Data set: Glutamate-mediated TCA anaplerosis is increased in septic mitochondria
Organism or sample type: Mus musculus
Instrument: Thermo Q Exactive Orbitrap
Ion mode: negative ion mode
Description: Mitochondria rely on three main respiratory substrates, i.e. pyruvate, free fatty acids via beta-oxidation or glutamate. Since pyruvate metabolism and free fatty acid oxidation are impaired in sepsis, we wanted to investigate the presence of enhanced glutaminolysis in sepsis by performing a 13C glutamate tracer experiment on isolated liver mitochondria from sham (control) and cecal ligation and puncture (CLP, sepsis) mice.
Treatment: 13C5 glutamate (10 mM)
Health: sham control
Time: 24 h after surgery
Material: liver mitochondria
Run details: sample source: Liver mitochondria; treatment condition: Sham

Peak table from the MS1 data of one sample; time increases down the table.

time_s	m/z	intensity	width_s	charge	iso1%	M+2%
1624	321.133	3.1e5	6	1	18	-
1624	154.064	2.9e5	6	-	-	-
1624	278.177	2.3e5	12	-	-	-
1626	328.214	2.8e5	12	-	-	-
1628	223.135	2.5e5	7	-	-	-
1629	241.145	3.0e5	7	1	20	-
1629	444.335	2.6e5	9	1	34	-
1629	199.146	3.7e6	8	1	11	-
1629	320.201	1.6e6	9	1	18	34
1629	269.188	1.2e6	8	1	18	-
1629	227.177	8.5e5	6	1	14	-
1629	284.224	7.4e5	9	1	17	-
1629	183.140	6.2e5	9	1	14	-
1629	100.077	4.8e5	9	-	-	-
1629	305.165	2.3e5	7	-	-	-
1630	183.187	9.9e5	6	1	10	-
1630	330.230	4.0e5	9	1	18	-
1630	181.172	3.2e5	6	-	-	-
1630	512.409	2.7e5	5	1	34	-
1630	294.172	2.0e5	19	-	-	-
1631	309.181	8.0e5	6	1	14	-
1631	391.184	2.5e5	6	-	-	-
1631	697.539	2.2e5	6	1	49	-
1631	384.244	2.0e5	8	-	-	-
1631	508.378	1.9e5	8	1	28	-
1631	339.303	2.8e6	12	1	20	2
1631	399.324	1.9e6	12	1	23	-
1633	375.280	3.2e5	13	1	25	32
1634	110.976	3.7e6	12	-	-	-
1634	298.165	6.2e5	7	-	-	-
1634	216.161	5.6e5	7	1	12	-
1634	380.168	2.6e5	7	-	-	-
1634	353.246	2.0e6	6	1	20	-
1634	299.235	1.4e6	8	1	15	-
1635	280.193	1.7e6	11	1	17	-
1635	208.135	3.7e5	19	1	16	-
1635	169.124	3.6e5	7	-	-	-
1636	276.161	1.1e6	7	1	18	-
1637	237.150	1.6e6	8	1	15	-
1637	401.340	1.5e6	10	1	22	-
1638	326.235	1.8e6	8	1	19	-
1638	367.261	3.3e5	7	1	21	-
1638	377.295	2.2e5	11	-	-	-
1638	266.213	1.9e6	8	1	19	-
1638	194.156	1.0e6	8	-	-	-
1639	302.190	2.1e5	8	-	-	-
1640	140.108	2.1e6	8	1	9	-
1640	309.172	5.1e5	6	1	23	-
1640	212.166	6.1e5	26	1	13	-
1641	157.124	2.3e6	8	1	9	-
1641	228.169	3.3e5	9	-	-	-
1641	239.127	3.2e5	7	-	-	-
1642	227.166	2.3e6	9	-	-	-
1642	281.224	1.5e6	8	1	17	-
1642	341.246	6.3e5	8	-	-	-
1643	306.208	3.9e5	6	1	18	-
1645	256.193	1.7e6	6	1	14	-
1645	312.292	5.3e5	18	1	24	-
1646	265.229	4.3e6	11	1	17	-
1646	297.219	2.2e5	8	-	-	-
1647	213.150	2.6e5	18	-	-	-
1647	467.303	3.0e5	7	1	24	-
1648	396.277	2.4e5	17	1	27	-
1648	362.246	5.3e5	7	1	22	-
1649	270.208	3.3e5	7	-	-	-
1650	295.240	1.1e6	10	1	19	-
1651	229.182	2.0e5	8	-	-	-
1651	419.293	3.2e5	8	1	26	-
1652	290.198	3.9e5	8	1	22	-
1653	275.187	3.4e6	13	1	14	-
1653	125.097	1.7e6	16	-	-	-
1653	329.250	9.3e5	76	-	-	-
1653	257.177	7.2e5	6	1	15	-
1653	248.081	3.2e5	3	-	-	-
1654	300.219	3.6e5	6	-	-	-
1654	265.182	2.2e5	9	-	-	-
1655	243.161	1.2e6	6	1	15	-
1655	321.256	2.8e5	10	1	26	-
1655	309.219	2.3e5	9	-	-	-
1656	142.124	5.8e5	22	1	9	-
1656	205.124	4.9e5	6	1	13	-
1657	499.308	4.5e5	13	1	37	-
1657	467.303	3.7e6	6	1	29	4
1657	395.329	6.5e5	11	-	-	-
1657	489.285	6.1e5	6	1	29	-
1657	201.150	5.0e5	7	-	-	-
1657	256.229	2.1e5	7	-	-	-
1658	268.193	1.2e6	6	1	17	-
1658	263.214	2.3e5	9	-	-	-
1658	350.196	2.1e5	6	-	-	-
1659	157.124	4.2e6	2	-	-	-
1659	531.268	7.0e5	6	1	25	-
1659	735.527	6.9e5	5	1	48	11
1659	249.150	6.8e5	7	1	17	-
1659	128.108	4.0e5	4	-	-	-
1659	757.509	3.7e5	5	1	43	-
1659	449.265	3.6e6	6	1	24	3
1659	297.219	4.3e5	6	1	18	-
1659	368.259	3.3e5	5	-	-	-
1659	245.188	3.2e5	10	-	-	-
1659	279.209	2.3e5	6	-	-	-
1660	312.219	2.0e5	9	-	-	-
1661	295.204	6.1e5	9	1	19	-
1661	219.124	4.6e5	8	1	11	-
1662	239.127	3.5e6	6	1	12	-
1662	321.131	8.5e5	7	1	18	-
1662	263.166	4.6e5	6	1	17	-
1662	242.141	4.1e5	9	-	-	-
1662	143.072	2.8e5	9	-	-	-
1663	169.087	1.4e6	8	1	10	-
1664	282.208	3.9e6	24	1	18	-
1664	547.329	4.9e5	6	1	35	-
1664	381.193	2.1e6	5	1	21	-
1665	321.172	5.1e5	6	1	23	-
1665	311.170	2.1e5	8	-	-	-
1666	408.311	1.1e6	7	1	25	-
1666	490.314	3.1e5	7	1	25	-
1666	197.098	5.0e5	9	1	17	-
1667	278.177	9.2e5	6	1	17	-
1668	514.286	3.3e6	5	1	29	4
1668	241.182	4.1e5	8	-	-	-
1668	389.292	3.5e5	43	1	26	-
1668	222.151	2.0e5	7	-	-	-
1668	349.251	1.9e5	16	-	-	-
1668	194.083	3.0e5	5	-	-	-
1669	300.219	4.6e5	9	1	19	-
1669	447.136	1.5e6	5	1	18	-
1670	299.235	1.6e6	23	1	21	-
1670	447.272	2.6e5	32	-	-	-
1670	360.240	2.2e5	9	-	-	-
1670	359.235	2.1e5	6	-	-	-
1672	169.124	2.4e5	21	-	-	-
1672	235.135	1.8e6	8	-	-	-
1672	324.292	3.1e5	8	-	-	-
1672	239.061	2.0e5	11	-	-	-
1674	236.138	2.4e5	8	-	-	-
1675	227.214	5.1e5	5	1	13	-
1675	329.246	3.5e5	6	1	19	-
1675	263.166	2.9e5	8	1	13	-
1675	270.208	3.8e5	6	1	17	-
1677	662.366	2.3e5	118	1	39	-
1679	211.135	4.4e5	80	-	-	-
1679	419.293	4.8e5	9	1	21	-
1679	320.201	2.3e5	6	-	-	-
1680	344.245	1.7e6	8	1	19	-
1681	342.230	3.4e5	15	1	23	-
1681	494.398	2.5e5	6	1	34	-
1682	298.203	1.2e6	13	1	14	-
1682	317.246	5.9e5	7	1	20	-
1682	257.224	5.5e5	6	1	18	-
1682	226.182	3.8e5	11	-	-	-
1682	241.073	2.9e5	2	-	-	-
1682	284.224	2.9e5	20	1	19	-
1682	362.282	2.2e5	6	-	-	-
1682	157.107	2.0e5	15	-	-	-
1682	467.351	6.2e5	9	1	31	-
1682	283.111	2.2e5	5	-	-	-
1683	515.409	4.8e5	5	1	35	-
1684	565.347	5.8e5	5	1	39	-
1684	531.403	3.3e5	5	-	-	-
1684	536.431	2.7e5	6	1	39	-
1684	514.450	2.3e5	7	1	44	-
1684	488.409	2.1e5	6	1	37	-
1685	394.184	2.8e6	6	1	15	-
1685	483.343	1.5e6	5	1	28	4
1685	126.129	1.3e6	6	1	9	-
1685	461.361	5.7e5	5	1	25	-
1685	412.269	4.4e5	6	1	22	-
1685	298.165	3.7e5	7	-	-	-
1685	562.453	2.9e5	6	1	40	-
1685	751.524	2.6e5	6	1	36	-
1685	434.176	2.6e5	7	1	21	-
1685	356.206	2.4e5	6	-	-	-
1685	315.155	2.4e5	6	-	-	-
1685	476.187	2.3e5	7	-	-	-
1685	513.393	2.0e5	6	1	34	-
1685	284.185	2.7e5	6	-	-	-
1685	352.173	2.4e5	7	-	-	-
1686	483.153	2.4e5	10	-	-	-
1686	325.149	2.6e5	8	-	-	-
1687	431.222	1.5e6	6	1	23	33
1687	626.429	7.5e5	5	1	35	-
1687	356.245	2.7e5	6	-	-	-
1687	499.293	2.6e5	6	1	30	-
1687	622.397	2.5e5	7	1	49	-
1688	280.193	8.5e5	9	1	17	-
1688	531.335	2.7e5	9	1	36	-
1688	458.241	2.0e5	6	-	-	-
1688	477.249	8.9e5	6	1	29	-
1689	315.266	1.3e6	11	1	18	-
1689	337.287	2.4e6	10	1	21	-
1689	277.145	7.0e5	5	1	17	-
1689	290.177	4.9e5	6	1	19	-
1690	206.156	9.8e5	8	1	13	-
1690	285.118	3.8e5	6	-	-	-
1690	365.246	4.2e5	8	1	26	-
1691	393.229	3.5e6	6	1	24	-
1691	233.155	2.1e5	8	-	-	-
1693	193.124	6.1e5	9	1	11	-
1693	439.308	2.4e5	30	-	-	-
